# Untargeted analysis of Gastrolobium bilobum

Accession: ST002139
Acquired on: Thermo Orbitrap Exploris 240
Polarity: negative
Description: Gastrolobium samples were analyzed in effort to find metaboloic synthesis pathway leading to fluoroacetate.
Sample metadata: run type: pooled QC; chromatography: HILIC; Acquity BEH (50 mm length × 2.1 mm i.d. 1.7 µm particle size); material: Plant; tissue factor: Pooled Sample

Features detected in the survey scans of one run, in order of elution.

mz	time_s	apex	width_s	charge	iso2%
325.1845	142	3.8e4	3	-	-
207.9186	142	3.8e4	2	-	-
226.9093	142	3.3e4	2	-	-
136.9098	142	3.2e4	2	-	-
162.8934	142	3.2e4	4	-	-
262.9118	142	5.1e4	3	-	-
348.8208	142	4.9e4	2	-	-
336.8645	142	3.5e4	2	-	-
159.8868	143	8.4e4	16	-	-
266.8823	143	8.4e4	6	-	-
182.8966	143	3.1e4	1	-	-
193.9267	143	4.0e4	2	-	-
194.9886	143	3.2e4	11	-	-
210.8841	143	4.1e4	3	-	-
328.9039	143	6.7e4	5	-	-
334.8697	143	5.2e4	5	-	-
406.8467	143	4.2e4	3	-	-
168.9893	143	3.4e4	10	-	-
344.8250	143	3.1e4	4	-	-
120.0316	144	1.6e5	1	-	-
226.8012	144	3.7e4	4	-	-
227.0609	144	3.2e4	3	-	-
252.9731	144	3.0e4	5	-	-
271.1665	144	2.9e4	2	-	-
212.8817	144	2.9e4	2	-	-
474.8343	144	3.1e4	4	-	-
232.7639	144	8.9e4	5	-	-
259.0224	144	6.0e4	2	-	-
294.8712	144	4.5e4	3	-	-
412.8125	144	3.8e4	3	-	-
383.1195	144	3.0e4	2	-	-
288.9546	144	3.9e4	6	-	-
216.9285	144	7.4e4	4	-	-
100.9048	144	4.2e4	1	-	-
234.7615	145	7.1e4	4	-	-
224.8035	145	4.4e4	5	-	-
254.9265	145	5.1e4	4	-	-
284.9160	145	3.8e4	4	-	-
264.8819	145	9.2e4	6	-	-
276.0337	145	2.6e5	5	-	-
232.9447	145	7.9e4	4	-	-
182.9777	145	5.9e4	7	-	-
82.9719	145	4.4e4	18	-	-
247.9600	145	3.1e4	4	-	-
93.0206	146	1.5e5	1	-	-
230.9983	146	4.2e4	11	-	-
316.9478	146	3.4e4	3	-	-
311.0150	146	3.1e4	4	-	-
327.0309	146	2.9e4	4	-	-
138.8601	146	9.7e4	7	-	-
193.9267	146	4.5e4	2	-	-
400.8566	146	4.4e4	5	-	-
310.8875	146	4.4e4	6	-	-
396.8913	146	3.3e4	4	-	-
326.9033	146	1.2e5	5	-	-
155.8741	146	7.4e4	5	-	-
157.8719	146	5.9e4	5	-	-
230.7663	146	5.6e4	4	-	-
234.8322	146	4.5e4	4	-	-
222.9837	146	3.5e4	3	-	-
201.0017	146	3.3e4	3	-	-
227.0544	146	5.9e4	4	-	-
93.0079	147	4.1e5	5	-	-
259.0435	147	1.5e5	5	-	-
68.9959	147	8.9e4	8	-	-
248.9605	147	7.1e4	4	-	-
100.9050	147	4.8e4	3	-	-
316.8533	147	3.6e4	3	-	-
310.9309	147	3.5e4	4	-	-
190.8425	147	3.2e4	3	-	-
258.9159	147	1.7e5	5	-	-
189.9315	147	1.2e5	4	-	-
180.9731	147	5.6e4	6	-	-
145.9418	147	5.2e4	3	-	-
242.8998	147	3.8e4	5	-	-
240.8708	147	3.7e4	8	-	-
342.8244	147	2.9e4	3	-	-
257.9191	147	3.4e4	2	-	-
388.8741	147	3.0e4	3	-	-
120.0316	147	1.7e5	1	-	-
129.9758	147	9.8e4	6	-	-
394.8908	147	7.8e4	4	-	-
242.9436	147	5.3e4	4	-	-
404.8465	147	3.9e4	2	-	-
410.8125	147	2.9e4	5	-	-
146.9660	148	4.9e5	6	-	-
197.9632	148	1.3e5	4	-	-
182.9788	148	6.3e4	7	-	-
290.9810	148	4.2e4	3	-	-
196.8943	148	9.7e4	6	-	-
386.8412	148	6.2e4	2	-	-
472.8339	148	4.2e4	3	-	-
320.8866	148	3.8e4	4	-	-
90.9850	148	3.2e4	3	-	-
91.0140	148	3.1e4	2	-	-
126.9050	148	3.7e4	5	-	-
210.9500	148	6.5e4	1	-	-
182.9992	148	5.9e4	7	-	-
362.9406	148	3.1e4	1	-	-
170.8708	149	3.9e5	1	-	-
226.9660	149	3.4e5	1	1	-
144.8944	149	3.9e4	1	-	-
206.9727	149	3.5e4	2	-	-
110.9339	149	3.2e4	1	-	-
159.8938	149	3.0e4	2	-	-
180.8996	149	4.3e5	1	-	-
197.8897	149	3.1e5	1	-	-
294.8801	149	2.2e5	1	-	-
207.9186	149	2.2e5	1	-	-
98.9068	149	1.7e5	2	-	-
136.9098	149	1.7e5	1	-	-
182.8967	149	1.7e5	1	-	-
235.9262	149	1.0e5	1	-	-
130.9836	149	9.5e4	2	-	-
294.9535	149	7.7e4	1	-	-
372.8964	149	7.5e4	1	-	-
114.9888	149	7.0e4	2	-	-
138.9068	149	5.8e4	1	-	-
100.9050	149	5.4e4	1	-	-
174.8650	149	5.2e4	1	-	-
188.8876	149	3.4e4	3	-	-
156.8949	149	3.0e4	1	-	-
187.8610	149	2.0e5	1	-	-
189.8581	149	1.1e5	2	-	-
164.8361	149	6.1e4	1	-	-
214.8800	149	5.5e4	1	-	-
162.8935	149	4.2e4	3	-	-
218.9653	149	9.7e4	2	-	-
314.8643	150	3.8e5	1	-	-
98.9643	150	1.8e5	1	-	-
233.9300	150	5.3e4	2	-	-
230.9816	150	4.5e5	1	-	-
187.9417	150	4.2e5	2	-	-
216.9094	150	3.6e5	1	-	-
346.8139	150	2.9e5	1	-	-
232.9317	150	2.6e5	1	-	-
280.9558	150	2.3e5	1	-	-
314.8766	150	1.9e5	1	-	-
97.9595	150	1.6e5	1	-	-
229.9370	150	1.6e5	2	-	-
68.9959	150	1.3e5	3	-	-
227.0579	150	1.2e5	3	-	-
210.9402	150	1.0e5	2	-	-
164.9349	150	7.0e4	2	-	-
248.8469	150	5.4e4	1	-	-
296.9815	150	2.0e5	3	-	-
294.8521	150	9.1e4	1	-	-
161.8846	150	8.1e4	5	-	-
173.0091	150	6.9e4	2	-	-
270.8285	150	6.2e4	2	-	-
390.8706	150	3.7e4	3	-	-
232.9228	150	5.8e4	3	-	-
164.9476	150	5.2e4	2	-	-
187.8610	151	2.8e5	3	-	-
162.8391	151	2.2e5	4	-	-
160.8420	151	1.7e5	10	-	-
189.8581	151	1.6e5	3	-	-
214.8799	151	8.6e4	3	-	-
93.0078	151	3.7e5	2	-	-
310.8654	151	6.5e4	3	-	-
182.9773	151	6.0e4	4	-	-
188.8877	151	3.7e4	2	-	-
189.9316	151	2.9e4	4	-	-
264.8727	151	7.0e4	2	-	-
164.8362	151	5.3e4	11	-	-
306.9069	151	4.1e4	6	-	-
342.8148	151	4.0e4	2	-	-
332.8597	151	3.7e4	2	-	-
100.9050	152	8.4e4	1	-	-
230.7663	152	6.2e4	10	-	-
110.9338	152	4.4e4	3	-	-
225.0618	152	2.9e4	3	-	-
304.9087	152	2.3e5	4	-	-
210.9501	152	3.5e4	4	-	-
234.7615	153	6.4e4	10	-	-
259.0435	153	3.3e4	6	-	-
226.9660	153	9.4e4	5	-	-
232.7638	153	8.9e4	9	-	-
196.8942	153	7.6e4	3	-	-
404.8463	153	7.2e4	4	-	-
264.8818	153	5.3e4	2	-	-
354.8911	153	4.4e4	4	-	-
242.8998	153	4.1e4	1	-	-
394.8908	153	3.8e4	4	-	-
210.8841	153	3.6e4	6	-	-
376.8125	153	3.6e4	6	-	-
294.9533	153	3.4e4	3	-	-
472.8335	153	5.5e4	2	-	-
482.7889	153	4.1e4	4	-	-
195.0510	153	3.3e4	6	-	-
184.8898	153	3.1e4	17	-	-
102.9021	153	3.9e4	20	-	-
384.8459	153	2.9e4	3	-	-
100.9050	154	6.3e4	2	-	-
164.9570	154	4.1e4	4	-	-
305.9101	154	4.3e4	5	-	-
98.9068	154	2.0e5	31	-	-
288.9365	154	1.0e5	7	-	-
134.0472	154	4.1e4	4	-	-
290.9810	154	3.6e4	4	-	-
